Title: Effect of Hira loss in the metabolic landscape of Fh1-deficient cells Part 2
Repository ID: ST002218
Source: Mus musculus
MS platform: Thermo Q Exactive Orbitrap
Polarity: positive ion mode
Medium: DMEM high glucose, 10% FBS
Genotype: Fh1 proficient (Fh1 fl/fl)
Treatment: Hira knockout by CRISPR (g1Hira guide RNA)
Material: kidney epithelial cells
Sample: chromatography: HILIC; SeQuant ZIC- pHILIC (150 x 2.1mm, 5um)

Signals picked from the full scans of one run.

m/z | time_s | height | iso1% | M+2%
289.257 | 146 | 9.7e4 | - | -
332.185 | 147 | 2.8e5 | 23 | -
288.150 | 147 | 2.6e5 | - | -
208.170 | 147 | 1.0e5 | - | -
570.457 | 148 | 9.7e4 | - | -
404.187 | 149 | 4.4e5 | - | -
404.236 | 149 | 2.9e5 | - | -
125.084 | 151 | 1.7e5 | - | -
526.431 | 151 | 1.2e5 | - | -
452.395 | 151 | 1.1e5 | - | -
689.558 | 151 | 9.9e4 | - | -
431.198 | 152 | 3.2e5 | - | -
354.285 | 152 | 2.4e5 | - | -
468.389 | 152 | 1.1e5 | - | -
762.530 | 152 | 1.0e5 | - | -
124.081 | 152 | 1.0e5 | - | -
564.359 | 153 | 3.9e5 | - | -
198.185 | 153 | 1.4e5 | - | -
370.233 | 153 | 1.2e5 | - | -
350.326 | 153 | 1.0e5 | - | -
608.385 | 154 | 2.8e5 | - | -
482.405 | 154 | 1.8e5 | - | -
251.175 | 154 | 1.6e5 | - | -
726.541 | 154 | 1.5e5 | - | -
372.232 | 154 | 1.2e5 | - | -
259.154 | 154 | 1.1e5 | - | -
313.176 | 156 | 9.3e5 | - | -
476.306 | 156 | 8.0e5 | 25 | -
383.217 | 156 | 6.9e5 | - | -
520.333 | 156 | 6.5e5 | 26 | -
136.022 | 156 | 5.2e5 | - | -
257.149 | 156 | 5.0e5 | - | -
151.032 | 156 | 3.3e5 | - | -
125.084 | 156 | 3.1e5 | - | -
239.149 | 156 | 2.4e5 | - | -
466.329 | 156 | 1.6e5 | - | -
438.379 | 156 | 1.6e5 | - | -
388.197 | 156 | 1.5e5 | - | -
264.124 | 156 | 1.5e5 | - | -
405.188 | 156 | 1.2e5 | - | -
526.293 | 156 | 1.1e5 | - | -
151.096 | 157 | 1.0e6 | - | -
302.305 | 157 | 9.6e5 | 19 | -
432.280 | 157 | 9.2e5 | 23 | -
524.371 | 157 | 7.0e5 | 31 | -
193.134 | 157 | 4.9e5 | - | -
438.298 | 157 | 4.0e5 | - | -
482.324 | 157 | 3.7e5 | - | -
480.308 | 157 | 3.4e5 | - | -
502.293 | 157 | 2.9e5 | - | -
168.123 | 157 | 2.3e5 | - | -
124.091 | 157 | 1.6e5 | - | -
361.222 | 157 | 1.5e5 | - | -
147.055 | 157 | 1.4e5 | - | -
283.175 | 157 | 1.4e5 | - | -
565.362 | 157 | 1.2e5 | - | -
270.181 | 157 | 1.1e5 | - | -
165.102 | 157 | 1.0e5 | - | -
537.166 | 157 | 1.0e5 | - | -
124.073 | 157 | 9.8e4 | - | -
522.355 | 158 | 1.0e6 | 31 | -
494.324 | 158 | 9.4e5 | - | -
388.254 | 158 | 8.6e5 | 21 | -
146.980 | 158 | 7.0e5 | - | -
256.165 | 158 | 6.3e5 | - | -
214.253 | 158 | 5.9e5 | - | -
344.228 | 158 | 5.4e5 | 19 | -
482.361 | 158 | 5.0e5 | - | -
288.253 | 158 | 4.9e5 | - | -
318.300 | 158 | 4.8e5 | - | -
371.327 | 158 | 4.5e5 | - | -
100.076 | 158 | 3.6e5 | - | -
244.191 | 158 | 3.1e5 | - | -
300.201 | 158 | 3.1e5 | - | -
240.170 | 158 | 2.5e5 | - | -
74.060 | 158 | 2.3e5 | - | -
299.305 | 158 | 2.2e5 | - | -
254.150 | 158 | 1.7e5 | - | -
394.353 | 158 | 1.7e5 | - | -
242.284 | 158 | 1.5e5 | - | -
108.081 | 158 | 1.4e5 | - | -
94.065 | 158 | 1.4e5 | - | -
336.180 | 158 | 1.4e5 | - | -
284.295 | 160 | 1.0e6 | 20 | -
306.181 | 160 | 1.0e6 | - | -
315.264 | 160 | 1.0e6 | - | -
190.090 | 160 | 1.0e6 | - | -
261.121 | 160 | 8.1e5 | - | -
122.096 | 160 | 7.7e5 | - | -
314.180 | 160 | 7.2e5 | - | -
190.053 | 160 | 7.0e5 | - | -
247.167 | 160 | 6.5e5 | - | -
101.071 | 160 | 6.1e5 | - | -
127.087 | 160 | 5.7e5 | - | -
280.165 | 160 | 4.9e5 | - | -
262.144 | 160 | 4.3e5 | - | -
316.284 | 160 | 3.6e5 | - | -
468.309 | 160 | 3.6e5 | - | -
142.123 | 160 | 3.5e5 | - | -
217.155 | 160 | 3.4e5 | - | -
225.123 | 160 | 3.4e5 | - | -
240.232 | 160 | 3.3e5 | - | -
187.108 | 160 | 3.3e5 | - | -
183.102 | 160 | 3.2e5 | - | -
116.071 | 160 | 3.0e5 | - | -
399.213 | 160 | 2.9e5 | - | -
601.335 | 160 | 2.7e5 | - | -
125.071 | 160 | 2.6e5 | - | -
314.341 | 160 | 2.3e5 | - | -
198.113 | 160 | 2.3e5 | - | -
102.055 | 160 | 2.3e5 | - | -
180.102 | 160 | 2.2e5 | - | -
231.170 | 160 | 2.1e5 | - | -
165.113 | 160 | 2.0e5 | - | -
227.139 | 160 | 1.9e5 | - | -
268.154 | 160 | 1.9e5 | - | -
155.118 | 160 | 1.8e5 | - | -
112.076 | 160 | 1.7e5 | - | -
652.411 | 160 | 1.7e5 | - | -
295.165 | 160 | 1.7e5 | - | -
174.112 | 160 | 1.6e5 | - | -
240.136 | 160 | 1.6e5 | - | -
216.123 | 160 | 1.5e5 | - | -
155.107 | 160 | 1.4e5 | - | -
244.118 | 160 | 1.4e5 | - | -
424.363 | 160 | 1.4e5 | - | -
283.165 | 160 | 1.1e5 | - | -
100.022 | 161 | 1.1e6 | - | -
509.184 | 161 | 1.0e6 | 26 | -
167.093 | 161 | 1.0e6 | - | -
394.189 | 161 | 8.2e5 | - | -
184.091 | 161 | 6.6e5 | - | -
109.059 | 161 | 6.4e5 | - | -
167.087 | 161 | 5.7e5 | - | -
260.160 | 161 | 5.1e5 | - | -
260.185 | 161 | 5.0e5 | - | -
380.256 | 161 | 3.5e5 | - | -
342.202 | 161 | 3.4e5 | - | -
124.100 | 161 | 3.2e5 | - | -
286.310 | 161 | 3.1e5 | - | -
157.097 | 161 | 2.8e5 | - | -
272.185 | 161 | 2.4e5 | - | -
140.082 | 161 | 2.2e5 | - | -
97.040 | 161 | 2.1e5 | - | -
169.097 | 161 | 2.0e5 | - | -
294.145 | 161 | 1.8e5 | - | -
213.122 | 161 | 1.6e5 | - | -
430.389 | 161 | 1.5e5 | - | -
186.222 | 161 | 1.4e5 | - | -
150.038 | 161 | 1.4e5 | - | -
186.112 | 161 | 1.2e5 | - | -
200.128 | 161 | 1.1e5 | - | -
168.066 | 162 | 9.7e5 | - | -
150.055 | 162 | 5.7e5 | - | -
139.050 | 162 | 3.4e5 | - | -
313.143 | 162 | 3.0e5 | - | -
176.092 | 162 | 2.9e5 | - | -
299.127 | 162 | 2.5e5 | - | -
112.087 | 162 | 2.0e5 | - | -
171.078 | 163 | 7.7e5 | - | -
124.076 | 163 | 6.9e5 | - | -
98.984 | 163 | 6.2e5 | - | -
342.373 | 163 | 2.1e5 | - | -
229.061 | 163 | 1.4e5 | - | -
158.081 | 164 | 3.2e5 | - | -
157.170 | 164 | 3.0e5 | - | -
203.102 | 164 | 2.4e5 | - | -
88.076 | 166 | 8.2e5 | - | -
90.091 | 166 | 3.9e5 | - | -
95.060 | 166 | 2.8e5 | - | -
100.112 | 166 | 2.5e5 | - | -
156.102 | 166 | 2.0e5 | - | -
180.159 | 166 | 1.8e5 | - | -
99.055 | 166 | 1.7e5 | - | -
266.138 | 166 | 1.4e5 | - | -
369.351 | 166 | 1.3e5 | - | -
163.053 | 166 | 1.3e5 | - | -
206.102 | 166 | 1.3e5 | - | -
143.081 | 166 | 1.2e5 | - | -
129.102 | 166 | 1.2e5 | - | -
91.053 | 166 | 1.1e5 | - | -
309.326 | 167 | 2.2e5 | - | -
137.046 | 167 | 1.6e5 | - | -
160.097 | 168 | 2.1e5 | - | -
232.164 | 168 | 1.3e5 | - | -
91.053 | 168 | 1.1e5 | - | -
146.165 | 170 | 1.1e6 | 7 | -
212.081 | 170 | 1.0e5 | - | -
377.145 | 171 | 2.1e5 | - | -
164.092 | 171 | 1.9e5 | - | -
129.139 | 171 | 1.6e5 | - | -
109.076 | 171 | 1.3e5 | - | -
245.113 | 172 | 1.2e5 | - | -
151.061 | 173 | 1.5e5 | - | -
288.225 | 173 | 1.4e5 | - | -
203.223 | 173 | 1.3e5 | - | -
173.081 | 173 | 1.1e5 | - | -
283.103 | 175 | 1.4e5 | - | -
198.185 | 175 | 1.3e5 | - | -
212.109 | 175 | 1.1e5 | - | -
